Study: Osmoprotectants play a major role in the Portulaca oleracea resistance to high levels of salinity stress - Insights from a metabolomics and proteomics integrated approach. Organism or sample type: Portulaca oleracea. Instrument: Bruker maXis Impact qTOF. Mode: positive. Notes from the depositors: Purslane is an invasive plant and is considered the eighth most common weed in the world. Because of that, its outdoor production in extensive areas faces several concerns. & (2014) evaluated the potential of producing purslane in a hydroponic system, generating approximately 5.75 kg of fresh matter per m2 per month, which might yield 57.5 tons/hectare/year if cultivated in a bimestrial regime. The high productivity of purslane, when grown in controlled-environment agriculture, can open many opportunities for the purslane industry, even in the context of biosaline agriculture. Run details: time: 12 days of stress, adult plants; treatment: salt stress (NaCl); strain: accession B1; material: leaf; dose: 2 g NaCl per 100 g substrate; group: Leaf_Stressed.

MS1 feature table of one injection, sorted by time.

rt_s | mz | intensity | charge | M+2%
757 | 809.579 | 8.1e2 | 2 | -
758 | 489.807 | 1.0e3 | - | -
758 | 513.843 | 1.0e3 | - | -
758 | 860.737 | 8.6e2 | - | -
758 | 925.664 | 9.0e2 | - | -
760 | 1521.975 | 8.8e2 | - | -
761 | 894.652 | 8.7e2 | - | -
761 | 855.622 | 8.5e2 | - | -
761 | 297.243 | 8.5e2 | - | -
761 | 835.940 | 8.4e2 | - | -
762 | 324.153 | 1.1e3 | - | -
762 | 838.600 | 1.1e3 | 2 | -
762 | 344.228 | 9.1e2 | - | -
762 | 751.537 | 8.8e2 | - | -
763 | 430.912 | 1.1e3 | - | -
763 | 550.631 | 9.1e2 | - | -
763 | 300.895 | 1.3e3 | - | -
763 | 308.195 | 8.6e2 | - | -
763 | 758.553 | 8.0e2 | - | -
764 | 339.345 | 1.3e3 | - | -
764 | 507.514 | 1.3e3 | - | -
764 | 719.856 | 8.1e2 | - | -
765 | 955.186 | 1.0e3 | - | -
766 | 367.114 | 8.8e2 | - | -
767 | 345.133 | 1.2e3 | - | -
767 | 739.202 | 9.4e2 | - | -
767 | 664.464 | 9.4e2 | - | -
767 | 306.895 | 8.0e2 | - | -
768 | 839.101 | 1.2e3 | - | -
768 | 461.363 | 9.7e2 | - | -
768 | 388.254 | 8.8e2 | - | -
769 | 868.122 | 8.5e2 | - | -
769 | 1014.777 | 1.3e3 | - | -
769 | 923.012 | 1.0e3 | - | -
770 | 984.207 | 8.4e2 | - | -
770 | 722.516 | 8.3e2 | - | -
770 | 300.896 | 9.6e2 | - | -
771 | 700.509 | 1.1e3 | - | -
771 | 438.380 | 1.0e3 | - | -
772 | 778.234 | 1.5e3 | - | -
772 | 441.298 | 1.1e3 | - | -
772 | 897.145 | 8.7e2 | - | -
773 | 362.926 | 1.7e3 | - | -
773 | 894.654 | 9.2e2 | - | -
773 | 758.552 | 9.3e2 | - | -
774 | 809.579 | 1.0e3 | - | -
774 | 700.844 | 9.2e2 | - | -
774 | 433.331 | 9.0e2 | - | -
774 | 739.204 | 8.4e2 | - | -
775 | 720.191 | 1.2e3 | - | -
775 | 681.494 | 1.2e3 | - | -
775 | 367.114 | 8.7e2 | - | -
775 | 810.080 | 8.0e2 | - | -
776 | 765.618 | 1.2e3 | - | -
776 | 327.079 | 8.1e2 | - | -
776 | 486.306 | 8.6e2 | - | -
776 | 1070.768 | 8.5e2 | - | -
777 | 739.538 | 1.3e3 | - | -
777 | 797.578 | 1.1e3 | - | -
778 | 531.853 | 1.1e3 | - | -
779 | 803.574 | 1.0e3 | - | -
779 | 471.796 | 2.2e3 | - | -
779 | 489.806 | 1.8e3 | - | -
779 | 771.675 | 1.2e3 | - | -
779 | 345.133 | 1.1e3 | - | -
779 | 453.785 | 1.0e3 | - | -
779 | 513.843 | 8.7e2 | - | -
780 | 681.161 | 9.9e2 | - | -
780 | 371.103 | 9.0e2 | - | -
780 | 507.515 | 8.8e2 | - | -
780 | 867.620 | 8.4e2 | - | -
781 | 752.640 | 2.2e3 | 1 | -
781 | 926.165 | 9.2e2 | - | -
781 | 664.465 | 8.4e2 | - | -
781 | 812.553 | 1.4e3 | 1 | -
781 | 361.028 | 9.0e2 | - | -
782 | 787.598 | 1.0e3 | - | -
782 | 966.826 | 9.5e2 | - | -
782 | 397.382 | 9.2e2 | - | -
783 | 752.640 | 2.2e3 | - | -
783 | 793.604 | 9.1e2 | - | -
783 | 797.246 | 8.4e2 | - | -
783 | 505.854 | 1.0e3 | - | -
783 | 836.275 | 1.0e3 | - | -
783 | 522.597 | 1.0e3 | - | -
783 | 720.190 | 9.6e2 | - | -
784 | 814.555 | 1.2e3 | - | -
784 | 984.207 | 1.1e3 | - | -
784 | 913.665 | 9.5e2 | - | -
784 | 954.685 | 8.7e2 | - | -
784 | 1001.736 | 1.1e3 | - | -
785 | 523.865 | 1.1e3 | - | -
785 | 780.557 | 9.5e2 | - | -
785 | 758.220 | 9.5e2 | - | -
785 | 664.464 | 1.0e3 | - | -
785 | 896.642 | 9.5e2 | 2 | -
786 | 388.254 | 1.2e3 | - | -
786 | 797.580 | 1.1e3 | - | -
786 | 681.638 | 1.5e3 | - | -
787 | 778.234 | 1.0e3 | - | -
787 | 424.897 | 1.2e3 | - | -
787 | 344.228 | 1.0e3 | - | -
789 | 719.857 | 9.3e2 | - | -
790 | 758.551 | 9.0e2 | 3 | -
791 | 985.763 | 1.2e3 | - | -
791 | 1043.840 | 8.8e2 | - | -
792 | 353.267 | 8.9e2 | - | -
792 | 703.568 | 1.2e3 | - | -
793 | 384.371 | 1.6e3 | - | -
793 | 751.537 | 9.8e2 | - | -
793 | 809.578 | 8.1e2 | - | -
794 | 1013.774 | 1.5e3 | - | -
794 | 686.593 | 1.3e3 | - | -
794 | 778.233 | 1.1e3 | - | -
794 | 836.274 | 1.0e3 | - | -
794 | 1059.812 | 8.4e2 | - | -
794 | 983.706 | 8.1e2 | - | -
794 | 468.390 | 8.1e2 | - | -
794 | 926.165 | 9.9e2 | - | -
795 | 1038.884 | 1.2e3 | - | -
796 | 986.766 | 1.1e3 | - | -
796 | 489.805 | 1.2e3 | - | -
796 | 344.228 | 1.1e3 | - | -
796 | 855.955 | 1.0e3 | - | -
796 | 306.894 | 9.9e2 | - | -
796 | 982.814 | 9.3e2 | - | -
796 | 369.351 | 9.1e2 | - | -
797 | 855.287 | 9.8e2 | - | -
797 | 797.916 | 1.0e3 | - | -
798 | 300.895 | 1.3e3 | - | -
798 | 438.378 | 8.8e2 | - | -
798 | 1071.267 | 8.6e2 | - | -
798 | 424.897 | 8.1e2 | - | -
798 | 482.405 | 8.8e2 | - | -
799 | 308.194 | 9.1e2 | - | -
799 | 787.581 | 8.2e2 | - | -
799 | 981.811 | 1.8e3 | - | -
800 | 1039.889 | 1.2e3 | - | -
800 | 1013.226 | 8.0e2 | - | -
801 | 661.815 | 8.4e2 | - | -
801 | 290.183 | 8.4e2 | - | -
801 | 997.800 | 1.5e3 | - | -
801 | 388.255 | 1.0e3 | - | -
801 | 868.121 | 9.7e2 | - | -
801 | 930.849 | 9.5e2 | - | -
801 | 367.114 | 9.2e2 | - | -
801 | 933.345 | 8.8e2 | - | -
802 | 549.407 | 1.1e3 | - | -
802 | 855.622 | 9.1e2 | - | -
802 | 894.316 | 8.4e2 | - | -
803 | 406.331 | 8.2e2 | - | -
803 | 701.175 | 8.0e2 | - | -
803 | 505.854 | 1.2e3 | - | -
803 | 361.028 | 8.3e2 | - | -
804 | 533.530 | 8.6e2 | - | -
804 | 356.909 | 1.4e3 | - | -
804 | 441.298 | 1.0e3 | - | -
805 | 523.865 | 8.9e2 | - | -
806 | 327.078 | 8.4e2 | - | -
807 | 388.254 | 9.7e2 | - | -
807 | 430.910 | 9.0e2 | - | -
807 | 662.149 | 8.4e2 | - | -
807 | 368.426 | 8.6e2 | - | -
808 | 1071.268 | 8.3e2 | - | -
808 | 300.932 | 1.1e3 | - | -
808 | 693.493 | 9.0e2 | - | -
808 | 809.579 | 8.7e2 | - | -
809 | 954.679 | 1.1e3 | - | -
809 | 353.266 | 8.9e2 | - | -
811 | 955.184 | 9.1e2 | - | -
811 | 867.620 | 8.8e2 | - | -
811 | 345.133 | 1.4e3 | - | -
812 | 983.701 | 8.8e2 | 2 | -
812 | 781.058 | 8.4e2 | - | -
813 | 994.850 | 1.6e3 | - | -
813 | 797.579 | 9.1e2 | - | -
813 | 926.162 | 9.1e2 | - | -
813 | 739.538 | 1.3e3 | - | -
813 | 719.856 | 1.0e3 | - | -
814 | 491.839 | 1.3e3 | - | -
814 | 836.610 | 8.7e2 | - | -
814 | 337.973 | 2.0e3 | - | -
814 | 499.827 | 1.9e3 | - | -
814 | 470.811 | 1.6e3 | - | -
814 | 297.878 | 1.6e3 | - | -
814 | 521.773 | 1.2e3 | - | -
814 | 479.519 | 9.6e2 | - | -
815 | 485.847 | 1.8e3 | - | -
815 | 469.800 | 1.7e3 | - | -
815 | 324.153 | 1.4e3 | - | -
815 | 467.837 | 1.2e3 | - | -
815 | 509.848 | 1.1e3 | - | -
815 | 546.923 | 9.0e2 | - | -
815 | 322.914 | 8.7e2 | - | -
815 | 428.798 | 2.1e3 | - | -
815 | 309.943 | 2.1e3 | - | -
815 | 485.812 | 1.9e3 | - | -
815 | 336.930 | 1.5e3 | - | -
815 | 488.820 | 1.3e3 | - | -
815 | 495.832 | 1.2e3 | - | -
815 | 388.255 | 9.0e2 | - | -
815 | 350.948 | 8.5e2 | - | -
816 | 503.820 | 1.8e3 | - | -
816 | 487.811 | 1.5e3 | - | -
816 | 1521.972 | 1.3e3 | - | -
816 | 295.926 | 1.2e3 | - | -
816 | 438.380 | 9.9e2 | - | -
816 | 410.787 | 9.8e2 | - | -
816 | 549.407 | 1.4e3 | - | -
816 | 444.376 | 1.1e3 | - | -
817 | 722.517 | 9.9e2 | 2 | -
817 | 797.913 | 9.2e2 | - | -
817 | 433.332 | 8.7e2 | - | -
817 | 956.864 | 9.4e2 | - | -
817 | 306.894 | 8.6e2 | - | -
818 | 700.602 | 1.3e3 | - | -
818 | 751.537 | 9.7e2 | - | -
818 | 855.623 | 8.9e2 | - | -
818 | 778.232 | 8.3e2 | - | -
818 | 998.803 | 1.3e3 | - | -
819 | 758.552 | 8.7e2 | - | -
820 | 838.600 | 9.4e2 | - | -
820 | 914.672 | 1.8e3 | 1 | -
820 | 897.694 | 1.8e3 | 1 | -
820 | 378.901 | 8.2e2 | - | -
821 | 424.896 | 1.0e3 | - | -
821 | 719.857 | 9.8e2 | - | -
821 | 839.100 | 8.8e2 | - | -
821 | 955.184 | 8.2e2 | - | -
822 | 897.142 | 8.9e2 | - | -
822 | 359.316 | 8.9e2 | - | -
822 | 703.545 | 2.2e3 | 1 | -
822 | 1013.226 | 1.0e3 | - | -
822 | 369.352 | 9.4e2 | - | -
822 | 797.578 | 8.2e2 | - | -
823 | 925.662 | 1.1e3 | - | -
823 | 470.330 | 8.4e2 | - | -
823 | 739.873 | 8.0e2 | - | -
823 | 780.557 | 8.0e2 | - | -
824 | 759.220 | 1.6e3 | - | -
824 | 367.114 | 8.6e2 | - | -
824 | 372.320 | 1.8e3 | - | -
825 | 693.495 | 8.0e2 | - | -
826 | 300.896 | 9.7e2 | - | -
826 | 680.481 | 8.6e2 | - | -
827 | 758.551 | 8.0e2 | - | -
827 | 810.079 | 1.0e3 | - | -
828 | 461.363 | 1.1e3 | - | -
828 | 980.809 | 8.4e2 | - | -
829 | 523.866 | 1.1e3 | - | -
829 | 855.621 | 9.8e2 | - | -
829 | 306.894 | 9.6e2 | - | -
829 | 664.463 | 9.2e2 | - | -
829 | 623.030 | 1.1e3 | - | -
829 | 1013.226 | 9.5e2 | - | -
829 | 509.850 | 9.5e2 | - | -
831 | 297.242 | 1.1e3 | - | -
831 | 344.229 | 9.8e2 | - | -
832 | 397.272 | 9.8e2 | - | -
834 | 722.516 | 8.6e2 | - | -
834 | 836.273 | 8.4e2 | - | -
835 | 739.203 | 9.7e2 | - | -
835 | 952.691 | 8.3e2 | - | -
835 | 797.916 | 8.1e2 | - | -
836 | 430.913 | 9.4e2 | - | -
837 | 486.307 | 9.6e2 | - | -
837 | 1042.248 | 8.8e2 | - | -
837 | 894.317 | 8.3e2 | - | -
837 | 356.910 | 1.2e3 | - | -
837 | 795.630 | 1.1e3 | - | -
837 | 836.605 | 8.0e2 | - | -
838 | 797.580 | 9.5e2 | - | -
838 | 458.262 | 9.2e2 | - | -
838 | 438.379 | 9.0e2 | - | -
839 | 498.525 | 1.7e3 | - | -
839 | 817.609 | 1.7e3 | - | -
839 | 742.600 | 1.1e3 | - | -
840 | 421.478 | 9.8e2 | - | -
840 | 758.552 | 1.1e3 | - | -
840 | 655.622 | 8.6e2 | - | -
841 | 833.586 | 1.3e3 | - | -
841 | 436.277 | 1.1e3 | - | -
841 | 834.589 | 1.2e3 | - | -
841 | 818.615 | 1.2e3 | - | -
841 | 675.549 | 1.1e3 | - | -
841 | 926.163 | 9.9e2 | - | -
841 | 367.114 | 9.8e2 | - | -
841 | 505.854 | 9.0e2 | - | -
841 | 676.553 | 8.9e2 | - | -
841 | 481.498 | 8.6e2 | - | -
841 | 896.642 | 8.3e2 | - | -
841 | 308.195 | 8.1e2 | - | -
842 | 306.894 | 1.1e3 | - | -
843 | 630.583 | 1.5e3 | - | -
844 | 587.358 | 1.2e3 | - | -
844 | 486.308 | 9.4e2 | - | -
844 | 503.480 | 9.0e2 | - | -
844 | 388.255 | 8.2e2 | - | -
845 | 955.184 | 9.0e2 | - | -
845 | 741.596 | 1.4e3 | - | -
845 | 344.227 | 9.2e2 | - | -
845 | 659.573 | 8.2e2 | - | -
846 | 654.619 | 1.6e3 | - | -
846 | 327.008 | 1.3e3 | - | -
846 | 739.538 | 9.2e2 | - | -
846 | 838.599 | 1.2e3 | - | -
846 | 631.586 | 1.1e3 | - | -
846 | 780.556 | 1.0e3 | - | -
846 | 719.856 | 8.7e2 | - | -
847 | 816.927 | 1.0e3 | - | -
847 | 723.017 | 8.6e2 | - | -
847 | 984.206 | 8.0e2 | - | -
848 | 353.266 | 8.4e2 | - | -
848 | 797.580 | 1.1e3 | - | -
849 | 661.813 | 1.1e3 | 3 | -
849 | 720.666 | 1.0e3 | - | -
849 | 397.272 | 8.1e2 | - | -
850 | 758.222 | 8.2e2 | - | -
851 | 324.153 | 1.3e3 | - | -
851 | 681.494 | 1.1e3 | - | -
851 | 369.351 | 8.4e2 | - | -
852 | 664.463 | 9.6e2 | - | -
852 | 874.970 | 9.3e2 | - | -
852 | 722.516 | 8.5e2 | - | -
852 | 954.684 | 1.2e3 | - | -
852 | 438.379 | 8.5e2 | - | -
853 | 897.142 | 9.6e2 | - | -
853 | 725.621 | 9.6e2 | - | -
853 | 344.228 | 8.7e2 | - | -
853 | 855.622 | 8.1e2 | - | -
853 | 471.795 | 1.1e3 | - | -
854 | 778.232 | 1.1e3 | - | -
854 | 654.332 | 8.9e2 | - | -
855 | 461.363 | 1.1e3 | - | -
855 | 470.333 | 9.9e2 | - | -
855 | 441.298 | 9.4e2 | - | -
855 | 739.872 | 9.7e2 | - | -
855 | 926.164 | 9.5e2 | - | -
855 | 700.510 | 8.0e2 | - | -
856 | 1521.972 | 9.0e2 | - | -
856 | 868.121 | 8.8e2 | - | -
856 | 410.388 | 8.1e2 | - | -
857 | 781.060 | 9.4e2 | - | -
857 | 507.513 | 9.1e2 | - | -
858 | 423.399 | 1.1e3 | - | -
858 | 290.182 | 8.7e2 | - | -
858 | 344.228 | 8.6e2 | - | -
858 | 304.896 | 1.3e3 | - | -
858 | 1042.249 | 9.3e2 | - | -
858 | 780.557 | 8.8e2 | - | -
858 | 867.620 | 8.1e2 | - | -
859 | 482.405 | 1.1e3 | - | -
859 | 719.857 | 9.2e2 | - | -
860 | 896.641 | 9.6e2 | - | -
860 | 855.620 | 8.9e2 | - | -
860 | 778.232 | 8.6e2 | - | -
861 | 300.896 | 1.0e3 | - | -
861 | 367.113 | 9.8e2 | - | -
861 | 297.243 | 9.0e2 | - | -
861 | 1521.967 | 8.2e2 | - | -
862 | 505.854 | 1.1e3 | - | -
862 | 700.845 | 9.7e2 | - | -
863 | 809.579 | 8.6e2 | 1 | -
863 | 722.516 | 8.5e2 | - | -
863 | 353.267 | 8.0e2 | - | -
864 | 868.123 | 8.3e2 | - | -
864 | 810.080 | 9.7e2 | 2 | -
865 | 777.899 | 8.6e2 | - | -
866 | 1029.767 | 1.1e3 | - | -
866 | 300.896 | 1.0e3 | - | -
866 | 803.575 | 9.7e2 | - | -
866 | 766.652 | 8.7e2 | - | -
867 | 873.696 | 2.2e3 | - | -
867 | 720.191 | 1.1e3 | - | -
867 | 874.968 | 8.5e2 | - | -
867 | 983.704 | 8.7e2 | - | -
868 | 1246.000 | 9.2e2 | - | -
869 | 661.815 | 8.5e2 | - | -
869 | 700.510 | 8.8e2 | - | -
869 | 809.579 | 8.5e2 | - | -
870 | 890.673 | 2.1e3 | 1 | -
870 | 1013.792 | 1.0e3 | - | -
870 | 871.747 | 9.4e2 | - | -
870 | 955.185 | 8.5e2 | - | -
870 | 368.426 | 8.3e2 | - | -
870 | 787.593 | 9.6e2 | - | -
870 | 424.896 | 9.0e2 | - | -
870 | 1071.270 | 8.2e2 | - | -
871 | 874.699 | 1.9e3 | - | -
871 | 758.885 | 1.1e3 | - | -
871 | 581.438 | 8.9e2 | - | -
872 | 855.623 | 8.8e2 | - | -
872 | 897.143 | 8.1e2 | - | -
872 | 751.538 | 9.5e2 | - | -
872 | 797.913 | 9.3e2 | - | -
873 | 782.645 | 1.4e3 | 1 | -
873 | 917.689 | 1.2e3 | - | -
873 | 780.558 | 9.5e2 | - | -
873 | 567.457 | 8.9e2 | - | -
873 | 719.856 | 9.4e2 | - | -
